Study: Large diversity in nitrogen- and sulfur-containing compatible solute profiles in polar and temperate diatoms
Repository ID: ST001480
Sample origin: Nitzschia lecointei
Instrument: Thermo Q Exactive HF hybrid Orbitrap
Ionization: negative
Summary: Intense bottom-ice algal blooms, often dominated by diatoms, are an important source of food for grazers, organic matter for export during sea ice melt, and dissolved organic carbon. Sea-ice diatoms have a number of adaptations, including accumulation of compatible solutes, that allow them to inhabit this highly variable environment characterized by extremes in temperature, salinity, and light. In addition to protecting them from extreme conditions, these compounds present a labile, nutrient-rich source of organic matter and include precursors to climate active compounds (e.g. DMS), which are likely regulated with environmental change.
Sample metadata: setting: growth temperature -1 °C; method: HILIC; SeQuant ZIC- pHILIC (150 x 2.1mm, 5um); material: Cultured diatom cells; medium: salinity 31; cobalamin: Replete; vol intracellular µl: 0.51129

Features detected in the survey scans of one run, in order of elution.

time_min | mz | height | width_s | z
16.67 | 186.078 | 4.8e5 | 8 | -
16.67 | 95.024 | 4.2e5 | 23 | -
16.67 | 147.067 | 3.7e5 | 13 | -
16.67 | 162.067 | 3.4e5 | 16 | -
16.67 | 67.029 | 2.2e5 | 10 | -
16.67 | 173.083 | 2.0e5 | 7 | -
16.67 | 164.046 | 1.9e5 | 8 | -
16.67 | 166.062 | 1.7e5 | 19 | -
16.67 | 123.019 | 1.2e5 | 5 | -
16.67 | 178.062 | 1.2e5 | 11 | -
16.68 | 60.869 | 5.5e5 | 8 | -
16.68 | 189.078 | 4.1e5 | 8 | -
16.68 | 172.062 | 2.6e5 | 17 | -
16.68 | 134.071 | 2.4e5 | 6 | -
16.68 | 94.004 | 1.8e5 | 20 | -
16.68 | 188.057 | 1.5e5 | 6 | -
16.68 | 228.089 | 1.5e5 | 7 | -
16.68 | 191.057 | 1.4e5 | 5 | -
16.68 | 94.029 | 1.4e5 | 8 | -
16.68 | 119.060 | 1.4e5 | 5 | -
16.68 | 84.019 | 1.4e5 | 11 | -
16.68 | 110.024 | 1.3e5 | 9 | -
16.68 | 128.034 | 1.3e5 | 5 | -
16.68 | 165.077 | 1.3e5 | 20 | -
16.68 | 200.094 | 1.1e5 | 7 | -
16.68 | 117.019 | 9.9e4 | 6 | -
16.70 | 118.941 | 5.9e5 | 103 | -
16.70 | 60.974 | 1.4e5 | 26 | -
16.70 | 256.891 | 1.3e5 | 14 | -
16.72 | 138.030 | 1.2e5 | 6 | -
16.72 | 116.933 | 1.0e5 | 12 | -
16.73 | 69.008 | 1.5e5 | 8 | -
16.73 | 148.952 | 1.4e5 | 20 | -
16.73 | 61.010 | 1.3e5 | 12 | -
16.73 | 113.023 | 1.3e5 | 45 | -
16.77 | 154.947 | 1.2e5 | 38 | -
16.78 | 108.019 | 5.0e5 | 12 | -
16.78 | 116.927 | 4.4e5 | 68 | -
16.78 | 90.009 | 4.0e5 | 8 | -
16.78 | 61.027 | 2.8e5 | 12 | -
16.78 | 110.043 | 1.5e5 | 17 | -
16.78 | 123.901 | 1.4e5 | 11 | -
16.80 | 61.017 | 3.4e5 | 6 | -
16.80 | 60.966 | 2.2e5 | 27 | -
16.81 | 60.869 | 6.1e5 | 8 | -
16.81 | 61.115 | 5.8e5 | 21 | -
16.81 | 101.060 | 1.5e5 | 19 | -
16.83 | 238.891 | 2.2e5 | 12 | -
16.83 | 166.062 | 1.8e5 | 8 | -
16.83 | 80.011 | 1.5e5 | 10 | -
16.83 | 259.023 | 1.4e5 | 9 | -
16.85 | 71.013 | 2.5e5 | 64 | -
16.85 | 76.003 | 2.4e5 | 28 | -
16.85 | 96.976 | 1.8e5 | 20 | -
16.86 | 191.057 | 1.2e5 | 12 | -
16.88 | 114.935 | 1.8e5 | 64 | -
16.88 | 140.046 | 1.7e5 | 25 | -
16.88 | 112.998 | 1.3e5 | 23 | -
16.88 | 110.024 | 8.0e4 | 7 | -
16.91 | 173.083 | 1.7e5 | 12 | -
16.91 | 258.882 | 1.4e5 | 40 | -
16.91 | 138.019 | 1.1e5 | 6 | -
16.91 | 174.067 | 1.0e5 | 12 | -
16.91 | 114.055 | 9.3e4 | 7 | -
16.92 | 165.078 | 1.8e5 | 13 | -
16.92 | 91.021 | 1.4e5 | 43 | -
16.92 | 117.018 | 1.4e5 | 16 | -
16.94 | 173.046 | 1.7e5 | 27 | -
16.96 | 89.013 | 1.7e5 | 12 | -
16.96 | 210.078 | 1.6e5 | 11 | -
16.96 | 150.030 | 1.4e5 | 13 | -
16.97 | 61.027 | 3.7e5 | 12 | -
16.97 | 191.093 | 9.6e4 | 7 | -
16.99 | 256.891 | 1.8e5 | 57 | -
16.99 | 108.039 | 1.1e5 | 12 | -
17.01 | 120.019 | 1.3e5 | 26 | -
17.02 | 215.074 | 3.7e5 | 50 | -
17.02 | 227.478 | 2.5e5 | 33 | -
17.02 | 185.083 | 1.2e5 | 9 | -
17.04 | 60.869 | 5.4e5 | 11 | -
17.04 | 112.985 | 1.1e5 | 10 | -
17.04 | 115.003 | 1.0e5 | 35 | -
17.04 | 216.909 | 9.0e4 | 10 | -
17.05 | 88.003 | 1.3e5 | 7 | -
17.07 | 123.019 | 1.5e5 | 22 | -
17.07 | 157.012 | 1.1e5 | 7 | -
17.10 | 61.027 | 2.9e5 | 23 | -
17.10 | 224.906 | 2.1e5 | 127 | -
17.12 | 214.080 | 2.4e5 | 31 | -
17.12 | 60.958 | 1.7e5 | 8 | -
17.12 | 101.060 | 1.7e5 | 4 | -
17.13 | 137.940 | 2.8e5 | 5 | -
17.13 | 60.967 | 2.2e5 | 25 | -
17.13 | 121.028 | 2.1e5 | 7 | -
17.13 | 115.075 | 1.8e5 | 24 | -
17.13 | 138.030 | 1.1e5 | 25 | -
17.15 | 227.481 | 2.2e5 | 34 | -
17.15 | 133.040 | 2.2e5 | 7 | -
17.15 | 158.046 | 1.4e5 | 10 | -
17.15 | 161.083 | 1.3e5 | 11 | -
